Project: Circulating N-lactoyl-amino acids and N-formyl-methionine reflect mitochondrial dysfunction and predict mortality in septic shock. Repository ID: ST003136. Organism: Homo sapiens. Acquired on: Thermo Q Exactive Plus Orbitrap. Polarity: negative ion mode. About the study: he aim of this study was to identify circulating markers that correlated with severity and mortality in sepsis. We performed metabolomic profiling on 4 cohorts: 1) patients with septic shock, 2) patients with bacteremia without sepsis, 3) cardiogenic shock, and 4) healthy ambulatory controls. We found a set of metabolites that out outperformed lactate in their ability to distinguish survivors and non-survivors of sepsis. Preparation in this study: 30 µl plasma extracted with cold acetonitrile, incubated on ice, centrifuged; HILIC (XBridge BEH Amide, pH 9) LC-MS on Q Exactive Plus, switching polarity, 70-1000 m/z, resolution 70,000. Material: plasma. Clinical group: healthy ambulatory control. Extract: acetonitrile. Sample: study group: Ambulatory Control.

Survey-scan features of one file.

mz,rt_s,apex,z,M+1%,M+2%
77.970,154,4.2e4,-,-,-
96.985,154,4.2e4,-,-,-
193.035,154,4.1e4,-,-,-
328.985,154,4.0e4,-,-,-
297.171,154,3.6e4,-,-,-
275.104,154,3.6e4,-,-,-
276.943,154,3.5e4,-,-,-
81.991,154,3.5e4,-,-,-
241.145,154,3.4e4,-,-,-
263.013,154,3.3e4,-,-,-
576.118,154,3.3e4,-,-,-
137.987,154,3.3e4,-,-,-
187.007,154,3.3e4,-,-,-
180.066,154,3.1e4,-,-,-
344.060,154,3.1e4,-,-,-
214.940,154,2.9e4,-,-,-
232.028,155,7.3e5,1,9,5
139.007,155,4.7e5,-,-,-
473.145,155,4.1e5,1,29,-
176.984,155,3.3e5,-,-,-
285.207,155,3.2e5,1,20,-
143.035,155,3.1e5,-,-,-
173.957,155,2.8e5,1,14,-
181.009,155,2.2e5,-,-,-
174.955,155,2.1e5,-,-,-
202.109,155,2.0e5,-,-,-
446.291,155,2.0e5,1,34,-
232.979,155,1.9e5,-,-,-
246.981,155,1.4e5,-,-,-
134.973,155,1.4e5,-,-,-
254.961,155,1.4e5,-,-,-
87.005,155,1.4e5,-,-,-
158.950,155,1.1e5,-,-,-
171.066,155,9.9e4,-,-,-
198.966,155,9.7e4,-,-,-
223.020,155,7.9e4,-,-,-
197.093,155,7.9e4,-,-,-
259.028,155,7.8e4,-,-,-
185.082,155,7.8e4,-,-,-
200.986,155,7.3e4,-,-,-
128.010,155,7.2e4,-,-,-
389.091,155,7.1e4,-,-,-
214.109,155,6.5e4,-,-,-
197.994,155,4.9e4,-,-,-
155.947,155,4.6e4,-,-,-
246.153,155,4.6e4,-,-,-
262.955,155,4.6e4,-,-,-
193.087,155,4.4e4,-,-,-
315.136,155,4.2e4,-,-,-
122.968,155,3.7e4,-,-,-
100.988,155,3.7e4,-,-,-
598.372,155,3.4e4,-,-,-
112.015,155,3.3e4,-,-,-
157.989,155,3.1e4,-,-,-
127.015,155,3.1e4,-,-,-
141.056,155,2.9e4,-,-,-
189.113,157,4.2e5,1,14,-
331.176,157,4.2e5,1,17,-
99.007,157,3.3e5,-,-,-
85.030,157,2.9e5,-,-,-
204.971,157,2.5e5,-,-,-
117.929,157,2.1e5,-,-,-
122.976,157,1.2e5,-,-,-
86.982,157,1.2e5,-,-,-
220.945,157,1.1e5,-,-,-
87.037,157,9.9e4,-,-,-
115.944,157,9.6e4,-,-,-
570.341,157,9.3e4,-,-,-
164.978,157,9.0e4,-,-,-
270.943,157,8.2e4,-,-,-
102.020,157,7.9e4,-,-,-
204.913,157,7.7e4,-,-,-
138.020,157,7.0e4,-,-,-
199.007,157,7.0e4,-,-,-
156.955,157,6.8e4,-,-,-
286.974,157,6.2e4,-,-,-
180.034,157,6.1e4,-,-,-
562.139,157,6.0e4,-,-,-
136.991,157,5.7e4,-,-,-
228.932,157,5.5e4,-,-,-
159.010,157,4.7e4,-,-,-
286.917,157,4.6e4,-,-,-
537.251,157,3.7e4,-,-,-
154.051,157,3.6e4,-,-,-
135.030,157,3.1e4,-,-,-
310.141,157,2.9e4,-,-,-
126.056,157,2.8e4,-,-,-
149.028,158,7.8e5,1,7,6
89.016,158,3.8e5,-,-,-
87.012,158,3.6e5,-,-,-
89.013,158,3.3e5,-,-,-
71.014,158,2.1e5,-,-,-
192.067,158,1.8e5,-,-,-
149.045,158,1.6e5,-,-,-
89.043,158,1.4e5,-,-,-
188.939,158,1.3e5,-,-,-
173.082,158,1.2e5,-,-,-
161.056,158,1.2e5,-,-,-
116.063,158,9.4e4,-,-,-
100.986,158,9.4e4,-,-,-
87.004,158,5.9e4,-,-,-
375.109,158,5.6e4,-,-,-
407.280,158,5.6e4,-,-,-
162.960,158,5.6e4,-,-,-
144.067,158,5.2e4,-,-,-
243.082,158,5.2e4,-,-,-
187.061,158,5.1e4,-,-,-
220.046,158,4.6e4,-,-,-
71.050,158,4.5e4,-,-,-
245.093,158,4.0e4,-,-,-
497.276,158,3.8e4,-,-,-
112.004,158,3.5e4,-,-,-
164.035,158,3.2e4,-,-,-
180.952,158,2.8e4,-,-,-
118.041,159,7.5e5,1,5,-
131.035,159,4.3e5,-,-,-
136.052,159,3.1e5,-,-,-
137.036,159,1.8e5,-,-,-
183.061,159,1.5e5,-,-,-
154.062,159,1.5e5,-,-,-
74.024,159,1.3e5,-,-,-
158.046,159,9.1e4,-,-,-
399.166,159,8.2e4,-,-,-
114.056,159,6.2e4,-,-,-
237.062,159,5.7e4,-,-,-
470.289,159,5.5e4,-,-,-
117.051,159,5.2e4,-,-,-
112.040,159,5.2e4,-,-,-
166.051,159,5.2e4,-,-,-
121.033,159,4.8e4,-,-,-
219.050,159,3.0e4,-,-,-
165.078,159,2.8e4,-,-,-
103.004,160,4.7e5,-,-,-
169.012,160,3.5e5,-,-,-
165.092,160,1.9e5,-,-,-
194.004,160,1.3e5,-,-,-
216.033,160,9.6e4,-,-,-
198.065,160,8.7e4,-,-,-
148.983,160,8.3e4,-,-,-
105.019,160,7.0e4,-,-,-
349.242,160,5.9e4,-,-,-
151.993,160,5.3e4,-,-,-
530.310,160,4.2e4,-,-,-
209.068,160,4.1e4,-,-,-
164.002,160,3.9e4,-,-,-
201.020,160,3.6e4,-,-,-
107.025,160,3.0e4,-,-,-
219.037,162,8.2e5,-,-,-
143.108,162,8.0e5,-,-,-
190.994,162,1.7e5,-,-,-
140.047,162,1.5e5,-,-,-
208.935,162,1.4e5,-,-,-
130.011,162,1.4e5,-,-,-
90.047,162,1.0e5,-,-,-
265.056,162,9.3e4,-,-,-
268.067,162,7.7e4,-,-,-
271.077,162,7.7e4,-,-,-
89.991,162,7.0e4,-,-,-
151.997,162,6.6e4,-,-,-
274.087,162,5.4e4,-,-,-
225.009,162,5.3e4,-,-,-
210.044,162,4.4e4,-,-,-
206.968,162,4.3e4,-,-,-
184.986,162,4.2e4,-,-,-
155.006,162,4.2e4,-,-,-
217.965,162,3.8e4,-,-,-
185.068,162,3.7e4,-,-,-
233.045,162,3.3e4,-,-,-
226.066,162,3.2e4,-,-,-
117.098,162,3.0e4,-,-,-
118.005,162,3.0e4,-,-,-
96.970,163,2.6e5,-,-,-
221.034,163,2.4e5,-,-,-
221.999,163,1.6e5,-,-,-
98.967,163,1.1e5,-,-,-
117.060,163,7.3e4,-,-,-
210.932,163,5.5e4,-,-,-
208.061,163,4.8e4,-,-,-
282.020,163,3.8e4,-,-,-
237.973,163,3.7e4,-,-,-
245.231,163,3.4e4,-,-,-
108.030,163,3.1e4,-,-,-
200.017,164,6.7e5,-,-,-
197.007,164,5.2e5,1,8,-
221.067,164,2.1e5,-,-,-
218.989,164,1.2e5,-,-,-
86.982,164,9.5e4,-,-,-
228.028,164,8.0e4,-,-,-
310.015,164,5.8e4,-,-,-
494.248,164,5.0e4,-,-,-
234.048,164,4.9e4,-,-,-
348.104,164,4.8e4,-,-,-
102.038,164,4.1e4,-,-,-
211.056,164,3.6e4,-,-,-
304.002,164,3.3e4,-,-,-
346.223,164,3.2e4,-,-,-
222.041,164,2.8e4,-,-,-
277.096,164,2.8e4,-,-,-
228.993,164,2.7e4,-,-,-
125.036,165,3.3e5,-,-,-
227.087,165,2.3e5,-,-,-
167.066,165,2.2e5,-,-,-
86.970,165,1.5e5,-,-,-
197.022,165,1.2e5,-,-,-
212.981,165,5.5e4,-,-,-
180.926,165,3.7e4,-,-,-
203.042,167,1.6e5,-,-,-
317.099,167,9.1e4,-,-,-
226.997,167,7.8e4,-,-,-
345.094,167,6.4e4,-,-,-
260.064,167,5.8e4,-,-,-
205.039,167,5.3e4,-,-,-
257.078,168,6.4e5,1,11,-
320.074,168,2.6e5,1,11,-
203.027,168,2.2e5,-,-,-
144.967,168,9.9e4,-,-,-
199.038,168,4.5e4,-,-,-
153.042,168,4.3e4,-,-,-
170.991,168,3.0e4,-,-,-
205.035,168,2.9e4,-,-,-
339.081,168,2.8e4,-,-,-
196.048,169,1.3e5,-,-,-
215.990,169,7.3e4,-,-,-
147.977,169,7.0e4,-,-,-
199.019,169,3.3e4,-,-,-
86.008,169,2.7e4,-,-,-
331.997,169,2.7e4,-,-,-
117.052,170,6.3e4,-,-,-
119.060,170,6.1e4,-,-,-
313.025,170,4.2e4,-,-,-
122.025,170,4.0e4,-,-,-
171.986,170,3.1e4,-,-,-
166.949,170,3.0e4,-,-,-
436.136,172,7.0e4,-,-,-
353.066,172,3.7e4,-,-,-
230.063,172,2.8e4,-,-,-
144.111,173,7.7e4,-,-,-
163.061,173,4.0e4,-,-,-
239.103,173,3.6e4,-,-,-
349.090,173,3.4e4,-,-,-
261.074,174,1.2e5,-,-,-
288.049,174,6.8e4,-,-,-
291.059,174,4.4e4,-,-,-
128.035,175,3.2e5,-,-,-
157.051,175,2.9e5,-,-,-
172.022,175,2.5e5,-,-,-
236.010,175,1.4e5,-,-,-
113.061,175,7.4e4,-,-,-
186.041,175,6.3e4,-,-,-
238.007,175,4.4e4,-,-,-
227.054,175,3.9e4,-,-,-
199.059,175,3.9e4,-,-,-
179.958,175,2.9e4,-,-,-
149.974,175,2.8e4,-,-,-
127.001,177,2.5e5,-,-,-
155.071,177,1.3e5,-,-,-
263.029,177,1.2e5,-,-,-
119.068,177,5.5e4,-,-,-
204.978,177,4.9e4,-,-,-
84.029,177,4.8e4,-,-,-
362.119,177,4.6e4,-,-,-
321.095,177,3.2e4,-,-,-
134.036,177,3.2e4,-,-,-
240.025,177,3.1e4,-,-,-
99.009,178,1.7e5,-,-,-
125.024,178,1.7e5,-,-,-
106.041,178,8.9e4,-,-,-
154.000,178,7.7e4,-,-,-
149.082,178,3.5e4,-,-,-
229.002,178,3.1e4,-,-,-
331.083,178,3.0e4,-,-,-
488.193,178,2.7e4,-,-,-
284.089,179,1.3e5,-,-,-
317.066,179,8.7e4,-,-,-
91.040,179,8.6e4,-,-,-
300.040,179,7.1e4,-,-,-
114.936,179,5.1e4,-,-,-
93.035,179,4.6e4,-,-,-
343.078,179,4.1e4,-,-,-
173.963,179,3.8e4,-,-,-
190.965,179,3.6e4,-,-,-
152.047,179,3.5e4,-,-,-
161.046,180,3.0e5,1,9,-
200.033,180,1.8e5,-,-,-
260.054,180,6.5e4,-,-,-
222.937,180,4.5e4,-,-,-
356.099,180,4.5e4,-,-,-
320.066,180,3.7e4,-,-,-
203.033,180,3.4e4,-,-,-
233.155,180,3.3e4,-,-,-
262.033,180,3.3e4,-,-,-
243.171,180,2.7e4,-,-,-
194.906,182,8.4e4,-,-,-
341.110,182,5.2e4,-,-,-
120.057,182,4.3e4,-,-,-
177.040,183,2.4e5,-,-,-
146.966,183,1.4e5,-,-,-
101.981,183,4.1e4,-,-,-
124.002,184,2.5e5,-,-,-
147.066,184,1.6e5,-,-,-
158.082,184,4.1e4,-,-,-
223.020,184,3.7e4,-,-,-
135.012,184,3.5e4,-,-,-
216.034,184,3.2e4,-,-,-
157.013,185,2.7e5,-,-,-
137.024,185,1.8e5,-,-,-
192.990,187,3.3e5,-,-,-
422.121,187,3.3e5,1,13,-
435.089,187,1.3e5,-,-,-
286.068,187,6.7e4,-,-,-
245.129,187,4.6e4,-,-,-
360.998,187,4.5e4,-,-,-
319.033,187,3.4e4,-,-,-
344.208,187,2.9e4,-,-,-
130.041,187,2.8e4,-,-,-
136.891,188,2.8e5,-,-,-
91.030,188,2.8e5,-,-,-
119.947,188,1.6e5,-,-,-
121.944,188,5.6e4,-,-,-
297.051,188,5.2e4,-,-,-
239.009,188,4.8e4,-,-,-
195.087,188,4.5e4,-,-,-
313.094,188,3.4e4,-,-,-
197.808,189,4.7e5,-,-,-
195.811,189,3.7e5,-,-,-
303.083,189,3.2e5,-,-,-
98.967,189,2.6e5,-,-,-
199.805,189,2.1e5,-,-,-
425.121,189,1.2e5,-,-,-
339.050,190,6.2e5,1,13,-
269.151,190,4.3e5,1,14,-
186.056,190,4.2e5,1,15,-
252.946,190,2.9e5,-,-,-
97.041,190,2.6e5,-,-,-
142.066,190,1.7e5,-,-,-
158.021,190,1.3e5,-,-,-
115.015,190,1.3e5,-,-,-
499.204,190,7.0e4,-,-,-
302.899,190,6.8e4,-,-,-
171.831,190,5.9e4,-,-,-
244.059,190,5.8e4,-,-,-
268.920,190,5.4e4,-,-,-
407.280,190,3.6e4,-,-,-
154.881,191,4.1e5,-,-,-
250.949,191,3.7e5,-,-,-
290.919,191,3.7e5,-,-,-
201.027,191,1.9e5,-,-,-
493.244,191,1.8e5,-,-,-
136.028,191,1.4e5,-,-,-
529.221,191,1.2e5,1,36,-
507.223,191,1.2e5,-,-,-
140.035,191,1.2e5,-,-,-
166.860,191,1.1e5,-,-,-
344.730,191,1.1e5,2,58,-
581.241,191,9.5e4,-,-,-
226.997,191,9.1e4,-,-,-
167.837,191,8.4e4,-,-,-
79.957,191,8.0e4,-,-,-
304.897,191,7.9e4,-,-,-
154.937,191,7.1e4,-,-,-
202.072,191,6.5e4,-,-,-
281.115,191,5.2e4,-,-,-
135.971,191,5.1e4,-,-,-
156.878,191,4.4e4,-,-,-
266.923,191,4.0e4,-,-,-
280.037,193,7.1e5,-,-,-
548.123,193,5.8e5,1,31,-
210.842,193,5.2e5,-,-,-
208.845,193,3.8e5,-,-,-
110.899,193,3.8e5,-,-,-
294.994,193,3.1e5,-,-,-
110.025,193,3.1e5,-,-,-
281.020,193,2.5e5,-,-,-
281.023,193,2.5e5,-,-,-
92.026,193,1.9e5,-,-,-
152.939,193,1.7e5,-,-,-
282.778,193,1.6e5,-,-,-
221.030,193,1.5e5,-,-,-
226.816,193,1.4e5,-,-,-
271.041,193,1.3e5,-,-,-
178.042,193,1.3e5,-,-,-
300.068,193,1.2e5,-,-,-
399.156,193,1.2e5,-,-,-
168.858,193,1.2e5,-,-,-
281.106,193,1.1e5,-,-,-
273.075,193,1.1e5,-,-,-
386.716,193,1.0e5,-,-,-
605.145,193,1.0e5,-,-,-
264.018,193,9.1e4,-,-,-
159.030,193,9.0e4,-,-,-
267.135,193,8.9e4,-,-,-
82.030,193,7.7e4,-,-,-
168.832,193,7.5e4,-,-,-
70.261,193,7.3e4,-,-,-
293.109,193,7.3e4,-,-,-
300.749,193,6.9e4,-,-,-
400.692,193,6.8e4,-,-,-
356.140,193,6.2e4,-,-,-
245.026,193,6.2e4,-,-,-
214.837,193,5.8e4,-,-,-
